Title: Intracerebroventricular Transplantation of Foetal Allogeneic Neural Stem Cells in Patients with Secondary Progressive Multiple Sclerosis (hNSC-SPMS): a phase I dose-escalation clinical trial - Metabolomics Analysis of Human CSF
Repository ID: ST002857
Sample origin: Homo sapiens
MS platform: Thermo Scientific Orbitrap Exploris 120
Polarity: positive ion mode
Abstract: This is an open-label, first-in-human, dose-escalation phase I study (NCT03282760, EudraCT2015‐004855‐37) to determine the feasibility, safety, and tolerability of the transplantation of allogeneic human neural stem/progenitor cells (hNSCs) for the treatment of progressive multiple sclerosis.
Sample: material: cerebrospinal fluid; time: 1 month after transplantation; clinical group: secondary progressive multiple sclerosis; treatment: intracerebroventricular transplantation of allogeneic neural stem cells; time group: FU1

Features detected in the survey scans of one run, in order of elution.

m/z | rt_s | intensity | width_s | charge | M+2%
521.1183 | 158 | 1.4e5 | 1 | 1 | 29
644.4947 | 158 | 1.2e5 | 2 | 1 | -
706.1727 | 158 | 1.1e5 | 1 | - | -
225.0429 | 158 | 9.2e4 | 1 | - | -
572.1507 | 158 | 8.9e4 | 2 | - | -
577.1057 | 158 | 8.6e4 | 2 | 1 | -
629.0988 | 158 | 8.5e4 | 1 | - | -
147.9837 | 158 | 4.1e5 | 5 | - | -
75.0998 | 158 | 6.3e4 | 5 | - | -
645.0936 | 158 | 6.0e4 | 2 | - | -
667.0756 | 158 | 4.4e4 | 1 | - | -
783.1672 | 158 | 4.0e5 | 2 | 1 | 49
605.4240 | 158 | 3.8e5 | 2 | 1 | -
423.3082 | 158 | 2.2e5 | 3 | - | -
600.4686 | 158 | 2.1e5 | 2 | 1 | -
145.9792 | 158 | 1.3e5 | 5 | - | -
637.1094 | 158 | 3.6e5 | 1 | 1 | 34
556.4422 | 158 | 3.5e5 | 2 | 1 | -
713.1073 | 158 | 3.0e5 | 1 | 1 | 41
632.1538 | 158 | 1.6e5 | 1 | - | -
554.1763 | 158 | 1.4e5 | 5 | 1 | 33
649.1248 | 158 | 1.1e5 | 2 | 1 | 45
154.9902 | 158 | 9.8e4 | 11 | - | -
863.2502 | 158 | 9.7e4 | 1 | - | -
778.2117 | 158 | 8.6e4 | 2 | 1 | 50
593.1581 | 158 | 7.0e4 | 2 | 1 | -
931.2367 | 158 | 6.5e4 | 1 | - | -
597.1169 | 158 | 5.0e4 | 1 | - | -
730.2456 | 158 | 4.5e4 | 4 | - | -
561.3976 | 159 | 6.9e5 | 2 | 1 | 6
727.2755 | 159 | 5.3e5 | 1 | 1 | -
700.3146 | 159 | 4.3e5 | 1 | 1 | -
682.3637 | 159 | 2.2e5 | 1 | 1 | -
105.9537 | 159 | 1.9e5 | 4 | - | -
795.2628 | 159 | 1.4e5 | 1 | - | -
710.3947 | 159 | 1.0e5 | 1 | 1 | -
656.2267 | 159 | 9.4e4 | 2 | 1 | 48
926.2490 | 159 | 8.2e4 | 5 | 1 | 87
88.0758 | 159 | 5.7e4 | 11 | - | -
611.1685 | 159 | 4.8e4 | 2 | 1 | -
103.9555 | 159 | 3.6e5 | 2 | - | -
932.2054 | 159 | 2.9e5 | 6 | - | -
935.2023 | 159 | 6.9e4 | 5 | - | -
706.2100 | 159 | 5.7e4 | 4 | - | -
512.4159 | 159 | 5.0e5 | 2 | 1 | 6
933.2037 | 159 | 2.8e5 | 6 | - | -
113.0711 | 160 | 5.8e5 | 1 | - | -
83.0605 | 160 | 5.8e5 | 1 | - | -
87.0918 | 160 | 2.4e5 | 1 | - | -
658.2058 | 160 | 2.2e5 | 2 | 1 | 41
614.1480 | 160 | 1.6e5 | 2 | - | -
112.0871 | 160 | 1.2e5 | 3 | - | -
469.3932 | 160 | 1.2e5 | 2 | - | -
101.0712 | 160 | 1.1e5 | 1 | - | -
125.0711 | 160 | 6.7e4 | 4 | - | -
166.0974 | 160 | 4.7e4 | 2 | - | -
651.1039 | 160 | 2.8e5 | 1 | 1 | 40
657.1120 | 160 | 2.8e5 | 1 | 1 | 33
100.0759 | 160 | 6.8e4 | 12 | - | -
69.0446 | 160 | 1.3e5 | 12 | - | -
170.0964 | 160 | 1.1e5 | 12 | - | -
880.8270 | 160 | 6.6e4 | 2 | - | -
725.1423 | 160 | 4.6e4 | 4 | - | -
468.3897 | 160 | 4.0e5 | 2 | - | -
424.3634 | 160 | 2.6e5 | 2 | 1 | -
380.3371 | 160 | 1.7e5 | 2 | 1 | -
767.1362 | 160 | 1.2e5 | 4 | 1 | 45
762.1808 | 160 | 9.8e4 | 3 | 1 | 48
574.3167 | 160 | 5.5e4 | 1 | - | -
118.1228 | 160 | 4.9e4 | 5 | - | -
765.1787 | 160 | 4.4e4 | 2 | - | -
99.0555 | 161 | 7.6e5 | 3 | - | -
713.1073 | 161 | 6.0e5 | 1 | 1 | 36
548.3010 | 161 | 5.9e5 | 1 | 1 | -
83.0605 | 161 | 5.9e5 | 1 | - | -
531.2744 | 161 | 4.8e5 | 1 | 1 | 8
576.3323 | 161 | 3.3e5 | 1 | 1 | -
123.0792 | 161 | 3.0e5 | 3 | - | -
912.1975 | 161 | 2.2e5 | 2 | 1 | 66
140.0819 | 161 | 2.1e5 | 3 | - | -
708.1514 | 161 | 1.8e5 | 1 | - | -
163.0978 | 161 | 1.6e5 | 4 | - | -
110.0715 | 161 | 1.5e5 | 3 | - | -
111.0919 | 161 | 1.4e5 | 3 | - | -
97.0762 | 161 | 1.3e5 | 3 | - | -
96.0684 | 161 | 9.8e4 | 2 | - | -
101.0348 | 161 | 7.0e4 | 3 | - | -
710.1490 | 161 | 6.5e4 | 1 | - | -
82.0526 | 161 | 6.1e4 | 3 | - | -
391.1763 | 161 | 6.1e4 | 1 | - | -
120.0558 | 161 | 5.3e4 | 2 | - | -
149.0822 | 161 | 5.2e4 | 3 | - | -
115.0504 | 161 | 4.6e4 | 3 | - | -
545.0797 | 161 | 5.4e5 | 1 | 1 | 34
427.3031 | 161 | 4.9e5 | 1 | 1 | -
917.1530 | 161 | 3.0e5 | 4 | 1 | 71
690.1413 | 161 | 1.7e5 | 1 | 1 | -
655.1044 | 161 | 1.5e5 | 1 | 1 | -
569.2304 | 161 | 1.4e5 | 1 | 1 | -
540.1241 | 161 | 8.3e4 | 1 | - | -
